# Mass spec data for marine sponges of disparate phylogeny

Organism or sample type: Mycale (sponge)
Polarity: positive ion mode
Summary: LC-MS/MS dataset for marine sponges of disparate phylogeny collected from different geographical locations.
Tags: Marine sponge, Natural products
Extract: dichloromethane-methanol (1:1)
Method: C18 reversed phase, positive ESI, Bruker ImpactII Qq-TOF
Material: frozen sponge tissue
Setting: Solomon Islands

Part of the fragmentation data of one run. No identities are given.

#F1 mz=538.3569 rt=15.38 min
538.3582 | 100.00;
536.2720 | 16.72;
535.2671 | 31.59;
517.2492 | 4.54;
507.2751 | 2.55;
437.3021 | 4.96;
435.2524 | 2.34;
420.2957 | 6.60;
419.2921 | 24.86;
141.0514 | 4.30

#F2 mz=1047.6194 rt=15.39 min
550.2526 | 8.53;
549.2495 | 27.34;
537.3547 | 27.59;
535.2654 | 10.47;
534.2578 | 35.74;
533.2542 | 100.00;
532.3995 | 4.53;
397.3096 | 9.37

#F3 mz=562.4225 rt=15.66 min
562.4224 | 100.00;
521.2554 | 3.78;
503.2448 | 6.14;
419.2904 | 11.22;
398.3133 | 4.76;
397.3095 | 12.94;
390.4077 | 3.75

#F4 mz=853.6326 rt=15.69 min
853.6332 | 3.66;
458.3335 | 8.21;
457.3301 | 26.25;
399.3163 | 4.36;
398.3125 | 28.47;
397.3091 | 100.00

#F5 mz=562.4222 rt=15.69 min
562.4224 | 100.00;
419.2907 | 2.86;
398.3116 | 3.63;
397.3094 | 9.05;
390.4088 | 4.57;
156.0415 | 3.51

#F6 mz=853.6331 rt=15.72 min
853.6344 | 3.48;
458.3340 | 8.09;
457.3307 | 26.15;
399.3171 | 3.98;
398.3130 | 28.59;
397.3097 | 100.00

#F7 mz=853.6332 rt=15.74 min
853.6343 | 3.47;
458.3344 | 7.71;
457.3309 | 24.88;
399.3169 | 4.62;
398.3134 | 32.20;
397.3099 | 100.00

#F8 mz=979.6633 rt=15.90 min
979.6631 | 13.82;
525.3478 | 6.61;
524.3422 | 32.52;
523.3389 | 100.00;
480.3163 | 12.08;
479.3126 | 38.62;
398.3134 | 3.45;
397.3096 | 3.57

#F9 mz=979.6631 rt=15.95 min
979.6652 | 12.30;
525.3503 | 8.01;
524.3433 | 31.13;
523.3394 | 100.00;
480.3166 | 11.30;
479.3131 | 36.35;
398.3132 | 3.50;
397.3108 | 4.53

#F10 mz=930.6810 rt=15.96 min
480.3167 | 36.21;
479.3131 | 100.00;
476.3656 | 4.13;
475.3609 | 25.02;
474.3576 | 75.44;
472.3779 | 3.77;
457.3321 | 8.20;
399.3167 | 4.09;
398.3141 | 23.22;
397.3101 | 88.09;
287.2002 | 3.38;
273.1847 | 4.29;
259.1691 | 5.01;
247.1687 | 5.83;
233.1534 | 5.67;
219.2105 | 10.75;
219.1377 | 5.15;
205.1946 | 5.94;
191.1060 | 5.58;
179.1065 | 3.77

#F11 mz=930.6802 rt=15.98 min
481.3176 | 3.03;
480.3171 | 33.76;
479.3127 | 100.00;
476.3633 | 4.33;
475.3608 | 25.78;
474.3570 | 84.81;
472.3774 | 3.24;
457.3310 | 8.70;
399.3157 | 4.37;
398.3131 | 26.88;
397.3098 | 93.99;
287.2013 | 3.21;
273.1842 | 5.98;
259.1688 | 5.34;
247.1689 | 5.91;
233.1541 | 6.01;
219.2098 | 12.41;
219.1373 | 6.43;
205.1951 | 6.84;
191.1069 | 4.90;
179.1061 | 4.11

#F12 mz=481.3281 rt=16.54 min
481.3277 | 100.00;
479.3117 | 13.90;
478.3027 | 5.03;
421.3051 | 5.66;
378.3150 | 15.12;
158.0958 | 6.03
